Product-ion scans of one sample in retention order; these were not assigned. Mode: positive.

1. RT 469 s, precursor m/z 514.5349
strong (>30%): 514.538
medium (5-30%): 131.108 261.224 381.273 455.249 457.240
weak (<5%): 121.015 167.181 228.117 252.899 291.064 315.200 323.222 391.335 483.379 505.325 511.379 511.552 512.300

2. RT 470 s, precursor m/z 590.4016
strong (>30%): 590.401
medium (5-30%): 126.134 133.088 161.115 176.147 185.188 282.162 299.349 301.269 303.255 307.276 309.326 313.167 391.252 405.318 419.207 423.095 440.745 455.329 478.989 489.324 496.258 519.301 533.467 575.212 587.405 587.923 588.414

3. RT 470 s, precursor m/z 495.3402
strong (>30%): 495.338
medium (5-30%): 98.985 175.044 206.149 240.264 251.236 254.824 271.149 328.224 330.239 331.254 353.299 368.282 411.968 433.264 437.222 437.260 439.248 456.160 457.257 463.395 471.202 477.338 488.802 492.554 493.331 493.421 493.562

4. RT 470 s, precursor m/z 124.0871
strong (>30%): 124.086
medium (5-30%): 123.962 124.038

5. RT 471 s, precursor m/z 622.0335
strong (>30%): 228.122 622.029
medium (5-30%): 117.089 170.937 171.181 175.131 204.970 208.065 229.138 233.174 256.079 288.934 292.915 352.240 370.954 384.327 437.224 445.277 455.245 461.336 476.001 545.365 567.128 569.351 619.415 619.922 620.419 620.485

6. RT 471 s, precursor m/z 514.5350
strong (>30%): 514.538
medium (5-30%): 187.151 188.928 203.974 227.046 244.247 261.230 262.235 277.191 298.342 392.330 409.174
weak (<5%): 161.129 175.092 268.298 310.268 431.212 449.241 449.267 455.256 456.249 469.336 491.254 512.503

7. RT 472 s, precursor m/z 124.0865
strong (>30%): 124.086
medium (5-30%): 123.092 124.062
weak (<5%): 124.250

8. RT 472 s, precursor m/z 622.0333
strong (>30%): 228.116 250.913 477.998 540.010 619.408 619.917
medium (5-30%): 101.096 121.094 177.093 191.141 223.885 229.120 229.217 243.207 289.199 290.003 290.928 333.942 419.009 438.241 453.293 455.983 542.018 589.888 607.495 617.443 619.487 620.405

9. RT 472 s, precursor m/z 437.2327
strong (>30%): 437.230
medium (5-30%): 133.086 135.117 152.956 193.968 214.245 214.981 272.213 291.288 311.271 395.226 401.807 423.364
weak (<5%): 119.051 298.345 350.230 417.318 419.355 421.334 429.220 435.309

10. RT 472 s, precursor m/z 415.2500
strong (>30%): 148.987 415.251
medium (5-30%): 190.013 244.002 295.793 327.058 353.298 397.333
weak (<5%): 413.306 413.354

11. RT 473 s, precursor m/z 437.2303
strong (>30%): 437.228
weak (<5%): 143.074 184.166 205.189 267.279 268.276 303.223 321.051 417.316 419.326 421.365 434.042 435.319

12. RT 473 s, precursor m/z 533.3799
strong (>30%): 533.380
medium (5-30%): 97.101 173.138 205.145 213.141 272.158 283.738 347.199 449.178 508.224 510.179 530.400
weak (<5%): 99.079 170.993 185.182 215.202 238.953 278.190 323.213 332.239 359.016 373.229 408.244 451.183 478.262 489.298 515.370 531.849

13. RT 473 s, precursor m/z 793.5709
strong (>30%): 109.098 233.182 323.088 404.305 412.314 415.243 477.284 487.326 597.909 633.411 714.996 715.489 791.551
medium (5-30%): 301.275 319.235 353.296 360.889 437.229 453.310 522.396 590.303 623.466 709.299 723.474 778.468 779.521 789.992 790.525

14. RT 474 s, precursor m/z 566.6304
strong (>30%): 564.608 566.623
medium (5-30%): 285.201 297.337 385.218
weak (<5%): 101.059 103.073 166.104 175.128 198.218 243.228 271.818 298.348 315.735 423.337 453.204 516.240 519.299 524.301 545.395 555.785 557.405 559.781 563.335 563.391 563.500

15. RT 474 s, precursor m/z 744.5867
strong (>30%): 437.230 727.562 744.585
medium (5-30%): 133.094 155.184 173.129 178.109 283.171 283.263 297.033 329.239 333.163 425.778 437.166 438.237 485.340 536.350 537.156 555.163 561.413 620.410 671.451 687.488 689.376 714.479 741.427 742.499 742.818

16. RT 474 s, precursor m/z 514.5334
strong (>30%): 514.531
medium (5-30%): 128.149 151.074 221.153 245.125 261.217 262.224 342.213 345.180 453.368 470.002 471.789 511.349 512.417
weak (<5%): 249.145 274.297 290.281 472.261

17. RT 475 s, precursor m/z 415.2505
strong (>30%): 148.986 190.016 415.254
medium (5-30%): 149.013 149.131 167.006 228.123 229.124 230.990 245.227 399.371 413.307
weak (<5%): 234.820

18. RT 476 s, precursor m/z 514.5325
strong (>30%): 514.534
medium (5-30%): 127.150 261.221 262.221 309.194 320.292 437.165 512.401
weak (<5%): 113.135 161.125 191.946 213.121 251.166 259.245 270.319 271.312 290.287 291.253 299.142 319.298 320.261 334.253 395.321 449.223 455.232 459.196 491.308 511.609

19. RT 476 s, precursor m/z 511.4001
strong (>30%): 261.221
medium (5-30%): 111.113 118.102 128.150 180.182 191.137 193.122 229.174 251.064 256.300 256.984 261.812 286.295 312.289 319.258 320.262 385.252 408.832 411.297 425.301 430.324 432.226 456.802 470.369 479.180 508.572 508.618 511.393

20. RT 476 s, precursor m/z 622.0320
strong (>30%): 228.123 619.419 622.029
medium (5-30%): 88.029 99.113 132.990 187.097 205.151 269.938 329.951 330.239 353.269 363.863 393.975 413.975 415.968 540.003 581.453 618.458 618.486 619.927 620.425
weak (<5%): 147.105 155.125 227.924 478.265 540.969 583.340

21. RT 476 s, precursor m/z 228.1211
strong (>30%): 161.010

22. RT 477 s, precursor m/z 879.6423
strong (>30%): 879.635
medium (5-30%): 203.174 278.821 285.278 539.325 724.779 876.676
weak (<5%): 189.007 193.121 281.866 330.253 367.850 409.197 437.245 515.912 566.276 572.055 595.399 621.440 633.447 669.856 743.329 796.049 821.590 836.490 860.375 877.607 877.684

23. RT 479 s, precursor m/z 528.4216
strong (>30%): 111.126 131.105 170.206 177.124 193.129 228.115 261.220 294.726 319.261 324.083 507.592 511.420 518.352 525.456 526.371
medium (5-30%): 87.041 97.061 194.126 227.199 241.259 391.195 398.209 453.317 487.293 524.588 525.373 525.574 525.600

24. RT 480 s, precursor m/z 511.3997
strong (>30%): 81.072 99.082 103.074 127.149 148.107 162.882 186.193 193.122 206.940 228.126 261.223 262.220 264.833 319.257 319.275 320.263 359.285 378.065 387.223 425.315 455.347 467.398 471.015 508.583 509.593
medium (5-30%): 147.086 459.295 511.399

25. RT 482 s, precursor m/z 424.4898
strong (>30%): 424.489
medium (5-30%): 106.036 115.113 121.099 123.077 135.088 191.948 196.858 205.191 217.194 220.212 228.118 313.289 328.233 351.289 353.309 357.892 397.380 409.377
weak (<5%): 140.903

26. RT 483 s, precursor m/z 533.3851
strong (>30%): 533.386
medium (5-30%): 115.074 170.194 175.137 223.060 226.108 298.343 307.302 312.334 329.259 391.231 445.237 451.186 488.664 530.412 531.359 531.842
weak (<5%): 375.418 425.303 477.966 480.450

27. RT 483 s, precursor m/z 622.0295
strong (>30%): 622.026
medium (5-30%): 85.117 101.066 167.059 228.119 233.174 245.102 248.917 258.171 289.946 290.990 301.183 309.945 311.938 329.965 331.957 333.186 335.992 338.734 413.982 437.246 480.358 519.996 539.999 558.040 618.429 619.411 619.922

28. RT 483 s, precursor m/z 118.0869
strong (>30%): 118.085
medium (5-30%): 117.952 118.118

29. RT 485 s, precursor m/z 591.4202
strong (>30%): 591.423
medium (5-30%): 130.084 133.087 154.969 180.892 203.006 213.119 215.165 229.123 241.157 265.158 283.718 294.213 329.190 351.151 352.358 353.299 370.249 387.182 387.258 465.280 588.450 589.345 589.404 589.455
weak (<5%): 362.174 397.318 506.325

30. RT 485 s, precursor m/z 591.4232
strong (>30%): 591.421
medium (5-30%): 588.456 589.454
weak (<5%): 85.091 140.067 155.102 161.133 186.063 207.171 213.113 250.179 289.124 329.196 352.351 354.223 371.236 372.231 461.405 463.342 463.927 475.412 505.304 506.321 527.960 561.402 574.904 588.391 589.426

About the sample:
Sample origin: Homo sapiens
Mass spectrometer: maXis
Preparation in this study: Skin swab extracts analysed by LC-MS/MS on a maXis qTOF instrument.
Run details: material: skin swab extract
Project: skin swabs
Accession: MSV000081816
